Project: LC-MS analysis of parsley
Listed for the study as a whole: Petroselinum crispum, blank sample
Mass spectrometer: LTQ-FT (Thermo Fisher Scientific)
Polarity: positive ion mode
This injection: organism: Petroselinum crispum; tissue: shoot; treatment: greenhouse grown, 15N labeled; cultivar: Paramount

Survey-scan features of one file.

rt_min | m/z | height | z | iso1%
44.40 | 613.926 | 2.9e4 | - | -
44.40 | 667.151 | 2.8e4 | 1 | 37
44.40 | 637.141 | 2.5e4 | 1 | 32
44.43 | 699.266 | 5.1e4 | 1 | 38
44.43 | 581.616 | 3.4e4 | - | -
44.43 | 650.035 | 3.3e4 | - | -
44.43 | 207.102 | 2.9e4 | - | -
44.43 | 790.350 | 2.2e4 | - | -
44.46 | 610.235 | 2.5e4 | - | -
44.49 | 715.276 | 4.0e4 | 1 | 39
44.49 | 590.339 | 3.5e4 | - | -
44.49 | 1065.274 | 2.5e4 | 1 | 46
44.49 | 513.255 | 2.1e4 | - | -
44.52 | 581.624 | 3.5e4 | - | -
44.55 | 727.209 | 6.4e4 | 1 | 33
44.55 | 488.307 | 6.3e4 | 1 | 22
44.55 | 416.268 | 5.4e4 | 1 | 18
44.55 | 550.326 | 2.7e4 | - | -
44.58 | 353.199 | 9.4e4 | 1 | 18
44.58 | 481.205 | 7.8e4 | 1 | 21
44.58 | 371.210 | 4.9e4 | 1 | 16
44.61 | 697.162 | 6.7e4 | 1 | 27
44.61 | 690.658 | 2.3e4 | - | -
44.64 | 401.181 | 5.8e4 | 1 | 17
44.64 | 611.234 | 3.6e4 | 1 | 37
44.67 | 497.114 | 6.4e4 | 1 | 22
44.67 | 677.193 | 5.6e4 | 1 | 30
44.67 | 739.205 | 4.6e4 | 1 | 35
44.67 | 659.183 | 3.0e4 | 1 | 34
44.67 | 479.103 | 2.5e4 | - | -
44.71 | 478.156 | 9.4e4 | 1 | 21
44.71 | 633.240 | 5.3e4 | 1 | 35
44.74 | 518.354 | 6.3e4 | 1 | 28
44.74 | 526.209 | 2.9e4 | - | -
44.74 | 503.249 | 2.7e4 | - | -
44.74 | 581.598 | 2.7e4 | - | -
44.74 | 613.905 | 2.2e4 | - | -
44.74 | 480.451 | 2.1e4 | - | -
44.78 | 511.252 | 9.0e4 | 1 | 24
44.78 | 482.260 | 3.1e4 | 1 | 30
44.78 | 650.003 | 2.6e4 | - | -
44.78 | 526.195 | 2.2e4 | - | -
44.78 | 495.278 | 2.2e4 | - | -
44.81 | 465.234 | 7.2e4 | 1 | 23
44.81 | 622.199 | 5.3e4 | 1 | 29
44.81 | 685.402 | 2.5e4 | 1 | 39
44.81 | 685.199 | 2.5e4 | 1 | 36
44.84 | 389.181 | 7.1e4 | 1 | 18
44.84 | 527.242 | 2.3e4 | 2 | 53
44.84 | 589.283 | 2.2e4 | - | -
44.84 | 406.208 | 2.2e4 | - | -
44.87 | 482.224 | 6.0e4 | 1 | 20
44.87 | 550.323 | 4.3e4 | 1 | 27
44.87 | 581.592 | 3.2e4 | - | -
44.87 | 650.016 | 2.8e4 | - | -
44.87 | 543.172 | 2.8e4 | 1 | 30
44.87 | 706.257 | 2.7e4 | 1 | 37
44.87 | 526.205 | 2.6e4 | - | -
44.90 | 699.381 | 5.6e4 | 1 | 37
44.90 | 1026.551 | 4.4e4 | 1 | 56
44.93 | 537.327 | 2.7e4 | 1 | 31
44.96 | 666.410 | 2.7e4 | 1 | 41
44.99 | 585.331 | 1.1e5 | 1 | 30
44.99 | 476.213 | 9.7e4 | 1 | 23
44.99 | 573.295 | 6.9e4 | 1 | 25
44.99 | 629.261 | 5.0e4 | 1 | 20
44.99 | 659.308 | 4.1e4 | 1 | 22
44.99 | 475.218 | 2.8e4 | 1 | 24
45.02 | 636.363 | 3.9e4 | 1 | 25
45.02 | 650.024 | 2.6e4 | - | -
45.02 | 635.386 | 2.1e4 | 1 | 26
45.05 | 648.214 | 4.2e4 | 1 | 27
45.05 | 511.145 | 4.2e4 | 1 | 23
45.05 | 752.262 | 2.9e4 | 1 | 45
45.05 | 485.129 | 2.5e4 | 1 | 29
45.13 | 506.224 | 7.5e4 | 1 | 21
45.13 | 697.365 | 3.0e4 | - | -
45.16 | 701.396 | 4.1e4 | 1 | 35
45.16 | 819.225 | 3.7e4 | - | -
45.19 | 611.161 | 2.9e4 | 1 | 26
45.19 | 699.282 | 2.4e4 | 1 | 54
45.23 | 637.141 | 5.3e4 | 1 | 26
45.23 | 569.187 | 4.3e4 | 1 | 25
45.23 | 430.265 | 2.8e4 | - | -
45.23 | 548.328 | 2.5e4 | - | -
45.26 | 520.203 | 9.6e4 | 1 | 22
45.26 | 348.202 | 9.3e4 | 1 | 15
45.26 | 594.352 | 2.3e4 | 1 | 28
45.29 | 444.187 | 3.6e4 | 1 | 26
45.29 | 404.228 | 2.3e4 | - | -
45.29 | 613.943 | 2.2e4 | - | -
45.33 | 425.235 | 5.5e4 | 1 | 34
45.33 | 427.160 | 4.7e4 | 1 | 22
45.33 | 505.338 | 3.8e4 | 1 | 30
45.33 | 540.375 | 2.4e4 | - | -
45.36 | 467.285 | 1.0e5 | 1 | 19
45.36 | 397.224 | 3.0e4 | - | -
45.39 | 865.335 | 8.0e4 | 1 | 42
45.39 | 453.116 | 3.2e4 | - | -
45.39 | 702.261 | 3.0e4 | 1 | 39
45.39 | 882.359 | 2.7e4 | 1 | 41
45.39 | 899.210 | 2.5e4 | - | -
45.42 | 473.202 | 2.7e4 | - | -
45.42 | 636.214 | 2.6e4 | - | -
45.42 | 690.664 | 2.6e4 | - | -
45.42 | 850.044 | 2.3e4 | - | -
45.45 | 415.160 | 9.5e4 | 1 | 22
45.45 | 249.060 | 8.4e4 | - | -
45.45 | 862.299 | 7.1e4 | 1 | 58
45.45 | 472.146 | 3.4e4 | - | -
45.45 | 526.226 | 3.2e4 | - | -
45.45 | 678.224 | 2.3e4 | 1 | 34
45.47 | 739.267 | 7.3e4 | 1 | 31
45.47 | 458.166 | 3.5e4 | - | -
45.47 | 377.087 | 3.1e4 | - | -
45.47 | 395.098 | 2.9e4 | - | -
45.47 | 451.064 | 2.5e4 | - | -
45.47 | 515.125 | 2.5e4 | - | -
45.50 | 903.316 | 6.5e4 | 1 | 33
45.50 | 479.104 | 6.5e4 | - | -
45.50 | 581.618 | 4.1e4 | - | -
45.50 | 430.127 | 3.9e4 | - | -
45.50 | 613.926 | 2.8e4 | - | -
45.50 | 519.114 | 2.3e4 | - | -
45.50 | 437.218 | 2.2e4 | - | -
45.52 | 415.236 | 7.3e4 | 1 | 21
45.52 | 526.238 | 6.5e4 | - | -
45.52 | 290.087 | 5.9e4 | - | -
45.52 | 650.039 | 3.8e4 | - | -
45.52 | 538.141 | 3.1e4 | - | -
45.52 | 488.155 | 2.7e4 | - | -
45.52 | 535.109 | 2.7e4 | - | -
45.52 | 461.093 | 2.6e4 | - | -
45.52 | 789.335 | 2.6e4 | - | -
45.52 | 920.340 | 2.4e4 | - | -
45.52 | 356.483 | 2.3e4 | - | -
45.55 | 487.275 | 1.0e5 | 1 | 24
45.55 | 460.294 | 9.3e4 | 1 | 27
45.55 | 661.162 | 9.0e4 | 1 | 27
45.55 | 573.167 | 6.6e4 | 1 | 37
45.55 | 562.381 | 5.4e4 | 1 | 37
45.55 | 453.192 | 4.1e4 | - | -
45.55 | 565.120 | 3.9e4 | - | -
45.55 | 724.230 | 3.7e4 | - | -
45.55 | 349.132 | 3.5e4 | - | -
45.55 | 519.135 | 3.2e4 | - | -
45.55 | 803.211 | 2.9e4 | - | -
45.55 | 442.041 | 2.8e4 | - | -
45.55 | 577.177 | 2.7e4 | - | -
45.55 | 539.305 | 2.7e4 | - | -
45.55 | 409.300 | 2.6e4 | - | -
45.55 | 442.049 | 2.4e4 | - | -
45.58 | 581.625 | 7.7e4 | - | -
45.58 | 526.231 | 7.6e4 | - | -
45.58 | 650.046 | 6.4e4 | - | -
45.58 | 555.278 | 6.2e4 | 1 | 28
45.58 | 613.933 | 5.6e4 | - | -
45.58 | 480.472 | 5.0e4 | - | -
45.58 | 629.358 | 4.8e4 | - | -
45.58 | 552.541 | 4.5e4 | - | -
45.58 | 736.712 | 4.4e4 | - | -
45.58 | 537.146 | 4.2e4 | - | -
45.58 | 861.253 | 3.1e4 | - | -
45.58 | 409.294 | 2.7e4 | - | -
45.58 | 502.315 | 2.6e4 | - | -
45.61 | 271.081 | 9.2e4 | - | -
45.61 | 631.209 | 7.4e4 | 1 | 36
45.61 | 471.141 | 6.4e4 | - | -
45.61 | 595.188 | 4.2e4 | 1 | 54
45.61 | 819.261 | 3.4e4 | - | -
45.61 | 850.069 | 3.1e4 | - | -
45.61 | 1295.357 | 2.7e4 | 1 | 55
45.61 | 341.139 | 2.7e4 | - | -
45.61 | 532.333 | 2.6e4 | - | -
45.61 | 471.130 | 2.5e4 | - | -
45.61 | 523.349 | 2.5e4 | - | -
45.61 | 1227.854 | 2.4e4 | - | -
45.61 | 534.323 | 2.4e4 | 1 | 30
45.61 | 1004.617 | 2.3e4 | - | -
45.61 | 920.904 | 2.1e4 | - | -
45.64 | 617.321 | 8.6e4 | 1 | 32
45.64 | 650.057 | 6.8e4 | - | -
45.64 | 613.943 | 5.1e4 | - | -
45.64 | 736.728 | 4.4e4 | - | -
45.64 | 690.685 | 4.3e4 | - | -
45.64 | 1381.324 | 4.3e4 | - | -
45.64 | 552.550 | 4.1e4 | - | -
45.64 | 1105.075 | 3.7e4 | - | -
45.64 | 509.106 | 3.6e4 | - | -
45.64 | 850.054 | 3.3e4 | - | -
45.64 | 488.155 | 3.3e4 | - | -
45.64 | 493.132 | 3.0e4 | - | -
45.64 | 906.362 | 2.6e4 | - | -
45.64 | 361.095 | 2.5e4 | - | -
45.64 | 789.351 | 2.4e4 | - | -
45.64 | 553.287 | 2.3e4 | - | -
45.64 | 377.087 | 2.1e4 | - | -
45.67 | 696.439 | 6.1e4 | 1 | 29
45.67 | 680.390 | 2.9e4 | - | -
45.67 | 581.650 | 2.3e4 | - | -
